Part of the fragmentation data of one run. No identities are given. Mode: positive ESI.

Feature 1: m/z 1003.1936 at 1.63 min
(991.6741 m/z, 100);
(992.6765 m/z, 72);
(496.3386 m/z, 47);
(518.3184 m/z, 24);
(497.3420 m/z, 19);
(519.3211 m/z, 10);
(184.0728 m/z, 9);
(755.4921 m/z, 9);
(478.3244 m/z, 8);
(459.2482 m/z, 8);
(510.3545 m/z, 6);
(104.1076 m/z, 6);
(507.8312 m/z, 5);
(999.9457 m/z, 5)

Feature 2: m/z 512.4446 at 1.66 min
(327.2010 m/z, 100);
(133.0855 m/z, 26);
(495.3866 m/z, 23);
(89.0604 m/z, 14);
(177.1113 m/z, 12);
(283.1742 m/z, 4);
(221.1379 m/z, 4);
(239.1485 m/z, 3);
(510.7712 m/z, 2);
(309.1889 m/z, 1)

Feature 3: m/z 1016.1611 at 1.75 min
(1016.1683 m/z, 100);
(991.6752 m/z, 16);
(496.3368 m/z, 12);
(544.3336 m/z, 7);
(522.3567 m/z, 5);
(992.6611 m/z, 5);
(104.1071 m/z, 4);
(184.0705 m/z, 4);
(523.3435 m/z, 3);
(775.9767 m/z, 3);
(952.5152 m/z, 3);
(496.3049 m/z, 2);
(485.2618 m/z, 2);
(864.5271 m/z, 2);
(518.3179 m/z, 2);
(496.3593 m/z, 1);
(522.3792 m/z, 1);
(510.3404 m/z, 1);
(497.3494 m/z, 1)

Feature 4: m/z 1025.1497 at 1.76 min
(1025.1600 m/z, 100);
(522.3507 m/z, 63);
(523.3579 m/z, 25);
(1017.6758 m/z, 17);
(496.3349 m/z, 8);
(496.3538 m/z, 8);
(544.3428 m/z, 7);
(104.1090 m/z, 5);
(873.0175 m/z, 4);
(544.3610 m/z, 2);
(528.3583 m/z, 2);
(503.3602 m/z, 2);
(862.4037 m/z, 2);
(776.9756 m/z, 2);
(505.3428 m/z, 2);
(105.1076 m/z, 1);
(443.2642 m/z, 1)

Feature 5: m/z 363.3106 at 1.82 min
(303.2171 m/z, 100);
(195.1207 m/z, 99);
(89.0603 m/z, 41);
(59.0633 m/z, 24);
(133.0849 m/z, 22);
(195.1383 m/z, 19);
(345.3116 m/z, 19);
(321.2359 m/z, 18);
(251.0499 m/z, 16);
(177.1152 m/z, 16);
(304.2203 m/z, 15);
(321.2224 m/z, 14);
(345.1897 m/z, 13);
(328.2580 m/z, 12);
(303.2468 m/z, 12);
(242.9820 m/z, 11);
(346.2774 m/z, 9);
(187.0002 m/z, 9);
(286.2115 m/z, 9);
(274.1856 m/z, 8);
(124.9706 m/z, 8);
(346.2314 m/z, 6)

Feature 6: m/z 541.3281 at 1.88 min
(541.3270 m/z, 100);
(504.3427 m/z, 12);
(104.1071 m/z, 9);
(483.3641 m/z, 6);
(511.7906 m/z, 5);
(457.2025 m/z, 4);
(219.1722 m/z, 3);
(504.2726 m/z, 3);
(339.2907 m/z, 3);
(475.2141 m/z, 2);
(524.3231 m/z, 2);
(321.2118 m/z, 2);
(184.0742 m/z, 1);
(162.9499 m/z, 1);
(539.6076 m/z, 1);
(240.0968 m/z, 1);
(445.2065 m/z, 1);
(501.2293 m/z, 1);
(86.0979 m/z, 1);
(539.5671 m/z, 1);
(482.3577 m/z, 1);
(327.2043 m/z, 1)

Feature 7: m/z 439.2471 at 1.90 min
(319.1945 m/z, 100);
(379.2148 m/z, 22);
(337.2050 m/z, 22);
(439.2476 m/z, 9);
(135.0802 m/z, 1)

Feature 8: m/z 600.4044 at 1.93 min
(544.3380 m/z, 100);
(319.1931 m/z, 90);
(320.1974 m/z, 75);
(337.2055 m/z, 22);
(184.0719 m/z, 21);
(338.2069 m/z, 19);
(526.3373 m/z, 8);
(527.2924 m/z, 5);
(104.1059 m/z, 5);
(415.2609 m/z, 5);
(526.3160 m/z, 4);
(415.2483 m/z, 2);
(471.2377 m/z, 2);
(347.1851 m/z, 2);
(219.1767 m/z, 2);
(526.3671 m/z, 1);
(513.3694 m/z, 1)

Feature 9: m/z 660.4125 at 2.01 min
(660.4194 m/z, 100);
(184.0726 m/z, 23);
(460.2803 m/z, 2);
(461.2866 m/z, 2);
(658.3123 m/z, 1);
(643.5033 m/z, 1);
(320.2052 m/z, 1);
(177.1106 m/z, 1);
(133.0846 m/z, 1);
(532.3406 m/z, 1);
(601.3380 m/z, 1);
(601.3531 m/z, 1);
(600.4374 m/z, 1);
(477.3641 m/z, 1);
(89.0609 m/z, 1);
(520.3489 m/z, 1);
(642.5032 m/z, 1)

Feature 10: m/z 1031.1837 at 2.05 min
(1031.1877 m/z, 100);
(510.3546 m/z, 4);
(532.3258 m/z, 2);
(1019.6858 m/z, 2);
(524.3612 m/z, 2);
(511.3613 m/z, 2);
(1027.8585 m/z, 1);
(938.5770 m/z, 1);
(104.1065 m/z, 1);
(1019.7176 m/z, 1);
(616.1902 m/z, 1);
(617.1788 m/z, 1);
(968.9340 m/z, 1);
(533.3500 m/z, 1)

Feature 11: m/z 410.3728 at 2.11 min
(149.0234 m/z, 100);
(410.3685 m/z, 48);
(59.0630 m/z, 30);
(393.2272 m/z, 20);
(261.1534 m/z, 16);
(375.2486 m/z, 10);
(71.0858 m/z, 6);
(279.1603 m/z, 6);
(393.2563 m/z, 4);
(113.1338 m/z, 4);
(183.1121 m/z, 4);
(115.0767 m/z, 4);
(167.0309 m/z, 4);
(184.0721 m/z, 2)

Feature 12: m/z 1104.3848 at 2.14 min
(616.1756 m/z, 100);
(1104.3821 m/z, 94);
(1048.3177 m/z, 19);
(531.2739 m/z, 3);
(574.3320 m/z, 2);
(614.2248 m/z, 2);
(574.3971 m/z, 1);
(546.3481 m/z, 1)

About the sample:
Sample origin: Rattus norvegicus
Feeding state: Fast
Time: 52 weeks of diet
Method: reversed phase LC-QTOF
Treatment: caloric restriction 40%
Material: plasma
Genotype: low capacity runner
Data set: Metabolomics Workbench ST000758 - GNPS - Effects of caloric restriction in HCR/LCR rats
